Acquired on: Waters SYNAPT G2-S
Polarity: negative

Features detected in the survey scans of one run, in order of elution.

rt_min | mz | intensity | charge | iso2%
4.16 | 297.099 | 8.9e2 | - | -
4.16 | 172.077 | 7.4e2 | - | -
4.16 | 404.209 | 5.6e2 | - | -
4.16 | 299.058 | 4.7e2 | - | -
4.16 | 284.033 | 3.7e2 | - | -
4.16 | 411.167 | 3.7e2 | - | -
4.16 | 274.008 | 3.2e2 | - | -
4.16 | 335.170 | 2.9e2 | - | -
4.16 | 277.165 | 2.8e2 | - | -
4.16 | 195.139 | 2.6e2 | - | -
4.16 | 349.171 | 2.5e2 | - | -
4.18 | 219.139 | 2.0e3 | - | -
4.18 | 139.076 | 1.7e3 | - | -
4.18 | 331.116 | 1.3e3 | - | -
4.18 | 405.214 | 1.1e3 | - | -
4.18 | 201.129 | 1.0e3 | - | -
4.18 | 199.098 | 9.0e2 | - | -
4.18 | 281.103 | 6.6e2 | - | -
4.18 | 138.068 | 6.0e2 | - | -
4.18 | 626.147 | 3.6e2 | - | -
4.18 | 305.024 | 3.1e2 | - | -
4.18 | 393.087 | 3.1e2 | - | -
4.18 | 273.076 | 2.4e2 | - | -
4.20 | 214.108 | 3.4e3 | 1 | -
4.20 | 489.141 | 3.0e3 | 1 | -
4.20 | 377.182 | 1.0e3 | - | -
4.20 | 199.096 | 8.8e2 | - | -
4.20 | 201.113 | 8.3e2 | - | -
4.20 | 174.056 | 6.5e2 | - | -
4.20 | 405.176 | 6.5e2 | - | -
4.20 | 455.154 | 6.2e2 | - | -
4.20 | 130.066 | 6.2e2 | - | -
4.20 | 435.227 | 3.8e2 | - | -
4.20 | 389.179 | 3.4e2 | - | -
4.20 | 477.139 | 3.3e2 | - | -
4.20 | 237.114 | 3.0e2 | - | -
4.20 | 479.110 | 2.8e2 | - | -
4.20 | 445.076 | 2.5e2 | - | -
4.20 | 598.127 | 2.4e2 | - | -
4.20 | 523.100 | 2.4e2 | - | -
4.22 | 173.082 | 2.7e3 | - | -
4.22 | 129.092 | 9.7e2 | - | -
4.22 | 265.144 | 5.0e2 | - | -
4.22 | 242.996 | 4.6e2 | - | -
4.22 | 298.062 | 3.9e2 | - | -
4.22 | 449.204 | 3.5e2 | - | -
4.22 | 236.091 | 3.2e2 | - | -
4.22 | 272.066 | 3.0e2 | - | -
4.22 | 297.170 | 2.8e2 | - | -
4.24 | 371.171 | 2.2e3 | - | -
4.24 | 251.129 | 1.2e3 | - | -
4.24 | 428.192 | 1.1e3 | - | -
4.24 | 429.174 | 4.5e2 | - | -
4.24 | 439.159 | 4.4e2 | - | -
4.24 | 257.139 | 3.7e2 | - | -
4.24 | 349.146 | 2.8e2 | - | -
4.24 | 236.057 | 2.7e2 | - | -
4.24 | 169.087 | 2.5e2 | - | -
4.26 | 389.145 | 3.4e3 | 1 | -
4.26 | 262.069 | 1.2e3 | - | -
4.26 | 411.128 | 6.5e2 | - | -
4.26 | 243.123 | 5.5e2 | - | -
4.26 | 399.129 | 5.3e2 | - | -
4.26 | 213.112 | 4.7e2 | - | -
4.26 | 391.197 | 4.2e2 | - | -
4.26 | 347.207 | 2.3e2 | - | -
4.28 | 311.056 | 1.3e3 | - | -
4.28 | 184.097 | 1.3e3 | - | -
4.28 | 403.197 | 1.2e3 | - | -
4.28 | 399.165 | 6.1e2 | - | -
4.28 | 359.172 | 5.7e2 | - | -
4.28 | 349.161 | 3.6e2 | - | -
4.28 | 325.040 | 3.4e2 | - | -
4.30 | 361.150 | 3.3e3 | 1 | -
4.30 | 171.102 | 2.8e3 | - | -
4.30 | 903.293 | 2.3e3 | - | -
4.30 | 268.155 | 9.1e2 | - | -
4.30 | 505.136 | 8.9e2 | - | -
4.30 | 469.144 | 7.8e2 | - | -
4.30 | 485.112 | 6.9e2 | - | -
4.30 | 337.037 | 5.5e2 | - | -
4.30 | 604.242 | 5.2e2 | - | -
4.30 | 626.229 | 5.0e2 | - | -
4.30 | 315.182 | 4.4e2 | - | -
4.30 | 295.155 | 3.9e2 | - | -
4.30 | 127.112 | 3.8e2 | - | -
4.30 | 747.342 | 3.6e2 | - | -
4.30 | 376.144 | 3.3e2 | - | -
4.30 | 322.130 | 2.3e2 | - | -
4.30 | 259.154 | 2.3e2 | - | -
4.31 | 793.364 | 4.2e3 | 1 | -
4.31 | 254.139 | 1.3e3 | - | -
4.31 | 515.145 | 1.1e3 | 1 | -
4.31 | 153.091 | 1.1e3 | - | -
4.31 | 431.192 | 1.0e3 | - | -
4.31 | 592.274 | 5.3e2 | - | -
4.31 | 259.109 | 5.2e2 | - | -
4.31 | 455.096 | 4.6e2 | - | -
4.31 | 379.012 | 4.2e2 | - | -
4.31 | 605.251 | 3.9e2 | - | -
